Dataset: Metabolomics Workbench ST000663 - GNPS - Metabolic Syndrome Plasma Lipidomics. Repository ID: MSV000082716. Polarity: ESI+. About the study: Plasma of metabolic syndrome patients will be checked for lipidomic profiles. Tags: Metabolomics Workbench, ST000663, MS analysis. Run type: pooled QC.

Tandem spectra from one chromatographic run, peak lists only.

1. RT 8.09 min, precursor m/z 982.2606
strong (>30%): 982.2549
medium (5-30%): 355.0689 371.1005 429.0891 445.1179
weak (<5%): 266.9970 281.0508 297.0811 299.0623 341.0188 359.0279 415.0373 503.1017 519.1359

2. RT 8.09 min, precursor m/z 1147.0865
strong (>30%): 355.0705 356.0711 371.1019 372.1022 429.0891 430.0896 445.1195 446.1212 1112.2880
medium (5-30%): 221.0838 223.0634 266.9986 281.0517 282.0513 297.0827 299.0619 341.0188 342.0187 359.0290 415.0369 503.1072 504.1063 519.1382 520.1387 577.1262 578.1268 1096.2567 1111.2877
weak (<5%): 890.2317 1143.6354

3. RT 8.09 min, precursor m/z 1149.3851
strong (>30%): 355.0709 356.0720 357.0684 371.1021 372.1028 373.1002 429.0889 430.0902 445.1204 1114.2886
medium (5-30%): 223.0640 281.0509 282.0514 283.0496 297.0833 299.0636 341.0190 342.0203 343.0159 358.0684 374.0998 431.0881 432.0875 446.1212 447.1188 448.1190 503.1068 504.1078 505.1064 506.1038 519.1378 520.1387 521.1377 1098.2566 1145.6327
weak (<5%): 221.0847

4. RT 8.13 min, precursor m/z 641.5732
strong (>30%): 606.5417 641.5825
medium (5-30%): 339.2904 340.2908 341.2946 342.2983 604.5327 605.5508
weak (<5%): 605.5221

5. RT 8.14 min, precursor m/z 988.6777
strong (>30%): 219.1732 255.1379 311.2010 876.5515 932.6112
medium (5-30%): 199.0745 367.2595 423.3265 714.4373 764.4275 820.4926 928.6462

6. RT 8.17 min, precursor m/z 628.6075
strong (>30%): 371.1029 628.6133
medium (5-30%): 207.0369 262.2553 264.2692 267.0015 280.2680 299.0576 355.0717 593.5377
weak (<5%): 223.0576

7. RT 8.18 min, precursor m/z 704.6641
strong (>30%): 704.6709
medium (5-30%): 59.0639 184.0781 610.6054
weak (<5%): 262.2583

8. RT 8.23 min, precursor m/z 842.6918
strong (>30%): 184.0730
medium (5-30%): 185.0758 614.6332 654.6243 778.6033 784.5638 784.5926 824.7075
weak (<5%): 632.6396

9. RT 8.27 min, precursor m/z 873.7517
strong (>30%): 815.6957
medium (5-30%): 184.0735 873.7477

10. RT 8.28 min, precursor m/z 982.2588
strong (>30%): 355.0703 371.1014 982.2538
medium (5-30%): 281.0511 341.0182 429.0889 445.1200 519.1390
weak (<5%): 223.0639 266.9992 297.0828 299.0622 359.0281 415.0368 503.1068

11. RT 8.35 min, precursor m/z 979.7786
strong (>30%): 878.7061
medium (5-30%): 184.0742 282.2781 583.5060 919.6759 935.6891 962.7480 979.7679
weak (<5%): 962.7975

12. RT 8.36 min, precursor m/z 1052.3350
strong (>30%): 1052.3368
medium (5-30%): 88.1137

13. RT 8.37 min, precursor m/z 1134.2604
strong (>30%): 1134.2744
medium (5-30%): 355.0677 835.6770
weak (<5%): 356.0736 904.6944

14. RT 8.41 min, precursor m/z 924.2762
strong (>30%): 924.2758
medium (5-30%): 341.0135 355.0689 371.1025 429.0918 445.1184 519.1378
weak (<5%): 73.0500 184.0750 281.0505 297.0762 341.0243 356.0708 357.0643 373.0914 429.0739 430.0922 446.1127 447.1268 503.1040 503.1284 521.1074 838.6682 865.6921 887.7350 889.2032 889.2285 892.6639 894.1002 905.6794

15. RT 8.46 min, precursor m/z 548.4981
strong (>30%): 149.0623 475.4186
medium (5-30%): 107.0516 149.0539 419.3548

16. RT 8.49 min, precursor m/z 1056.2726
strong (>30%): 1056.2706
medium (5-30%): 355.0697 371.0996 429.0901 445.1185
weak (<5%): 264.2690 266.9996 281.0480 285.0098 297.0852 299.0635 330.2757 341.0204 503.1028 519.1347 745.1318

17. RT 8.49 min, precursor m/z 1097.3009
strong (>30%): 1097.3016
medium (5-30%): 670.5977 670.6287 706.6778
weak (<5%): 59.0618 449.3377 449.3672 631.6379

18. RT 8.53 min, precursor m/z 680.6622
strong (>30%): 495.2631 607.3876 663.4513 680.6626
medium (5-30%): 59.0624 369.3499 383.3182 407.3110 409.3315 551.3268 575.4993 604.5955 670.6178 678.4964
weak (<5%): 435.3530 575.5201 663.5688

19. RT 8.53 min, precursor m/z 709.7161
strong (>30%): 88.1132 709.7166
medium (5-30%): 264.2677 604.5995 619.5047 622.6096
weak (<5%): 604.5535 622.6448

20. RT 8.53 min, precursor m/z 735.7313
strong (>30%): 88.1131 735.7362
medium (5-30%): 419.2892 612.6083 630.6075 630.6330 648.6326
weak (<5%): 184.0732 207.0975 264.2669 282.2820 437.2962

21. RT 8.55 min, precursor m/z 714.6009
strong (>30%): 369.3524 714.6070
medium (5-30%): 367.3240
weak (<5%): 147.1140 311.2271

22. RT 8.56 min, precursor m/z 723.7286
strong (>30%): 369.3538 370.3532 723.7267
medium (5-30%): 102.1292 229.1974 319.2278 606.6168 688.5758 706.4885
weak (<5%): 135.1189 244.2155

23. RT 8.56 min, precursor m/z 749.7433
strong (>30%): 102.1279 749.7364
medium (5-30%): 341.1073 342.1037 432.3493 448.3487 689.4777 696.5563 713.5687 747.1519
weak (<5%): 184.0662 264.2664 266.2697 351.2548 687.5594 732.6160

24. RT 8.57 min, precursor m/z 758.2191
strong (>30%): 758.2210
medium (5-30%): 281.0512 341.0179 355.0705 415.0364 429.0884 503.1062
weak (<5%): 147.0653 149.0446 207.0317 221.0834 225.0423 266.9994 295.1043 299.0615 326.9659 359.0291 741.1940 755.7869

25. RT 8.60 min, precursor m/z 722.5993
strong (>30%): 369.3521
medium (5-30%): 243.2070 282.2878 319.2271 383.3216 705.4927 722.6094
weak (<5%): 147.1150 161.1317 291.2345 368.1773 687.5736

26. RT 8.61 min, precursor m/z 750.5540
strong (>30%): 750.5543
medium (5-30%): 88.1137
weak (<5%): 102.1258 102.1321 149.1298 432.3552 715.5854

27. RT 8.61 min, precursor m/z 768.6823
strong (>30%): 88.1170 184.0725 310.3251 627.5508
medium (5-30%): 282.2791

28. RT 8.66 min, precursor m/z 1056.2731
strong (>30%): 1056.2721
medium (5-30%): 355.0697 371.1014 429.0884 445.1200
weak (<5%): 266.9981 281.0506 297.0807 299.0620 341.0175 503.1066 519.1378

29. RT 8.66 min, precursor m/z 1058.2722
strong (>30%): 1058.2740
medium (5-30%): 355.0703 356.0696 357.0667 371.1012 372.1022 373.0995 429.0875 445.1190 446.1192 447.1176
weak (<5%): 223.0635 266.9995 281.0504 282.0501 283.0486 297.0814 299.0620 341.0175 342.0169 343.0141 359.0291 430.0889 431.0870 503.1091 504.1071 505.1028 519.1370 520.1378 521.1381

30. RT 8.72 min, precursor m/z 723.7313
strong (>30%): 723.7315
medium (5-30%): 88.1128 369.3511 370.3542 618.6129 636.6271 706.5058
weak (<5%): 264.2664 600.6088 658.6162 706.5417 706.5827 721.4030

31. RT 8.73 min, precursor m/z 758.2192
strong (>30%): 758.2202
medium (5-30%): 281.0516 341.0166 415.0358 429.0904 503.1111
weak (<5%): 73.0460 147.0664 149.0430 184.0733 207.0310 221.0841 225.0444 267.0000 295.1018 299.0645 326.9635 355.0541 355.0685 359.0201 359.0342 369.1091 741.2049 755.7835 755.8312

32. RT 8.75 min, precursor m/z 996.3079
strong (>30%): 996.3031
medium (5-30%): 341.0204 355.0668 371.1002 429.0890 445.1192 519.1443
weak (<5%): 281.0501 297.0802 415.0344 503.1096 658.6147 778.6094 908.7260 993.1092

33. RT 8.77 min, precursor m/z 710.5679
strong (>30%): 620.5131 633.5222
medium (5-30%): 521.4152 577.4297 577.4553 669.2388 710.5674
weak (<5%): 219.1677 353.2119

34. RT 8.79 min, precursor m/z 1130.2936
strong (>30%): 1130.2904
medium (5-30%): 355.0688 371.1009 429.0878 445.1181
weak (<5%): 266.9993 281.0516 297.0826 299.0620 341.0166 359.0292 415.0365 503.1057 519.1391

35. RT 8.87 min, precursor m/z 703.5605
strong (>30%): 703.5596
medium (5-30%): 184.0735 282.0541 335.2234 342.0251 356.0711 371.1060 430.0806 446.1124
weak (<5%): 224.0602 281.0562 341.0079 341.0300 355.0693 372.1015 384.3541 429.0735 429.0983 445.1088 455.3157 668.1929 686.1904

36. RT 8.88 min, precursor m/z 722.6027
strong (>30%): 705.5002
medium (5-30%): 369.3497 370.3525 453.2173 579.3481

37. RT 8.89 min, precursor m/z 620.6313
strong (>30%): 602.6332 620.6254
medium (5-30%): 266.2865 525.2106 537.2641 555.2689 603.3952
weak (<5%): 266.2724 354.3640 602.6016

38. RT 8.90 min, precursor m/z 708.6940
strong (>30%): 409.3243 409.3412 411.3401 435.3457 437.3641 491.4019 547.4601 575.5128 673.5723 708.6935
medium (5-30%): 59.0622 155.1446 411.3617 463.3828 519.4433 547.4959 575.4738 575.4851 603.5309 632.6280
weak (<5%): 663.4735

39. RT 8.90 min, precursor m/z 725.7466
strong (>30%): 88.1156 357.2018 432.3506 478.3149 628.5010 634.6227 725.7499
medium (5-30%): 265.2214

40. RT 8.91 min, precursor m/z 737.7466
strong (>30%): 88.1132 737.7440
medium (5-30%): 264.2684 614.6055 632.6342 650.6351 702.5717 720.5223 720.5747
weak (<5%): 194.9957 677.5726 720.5966
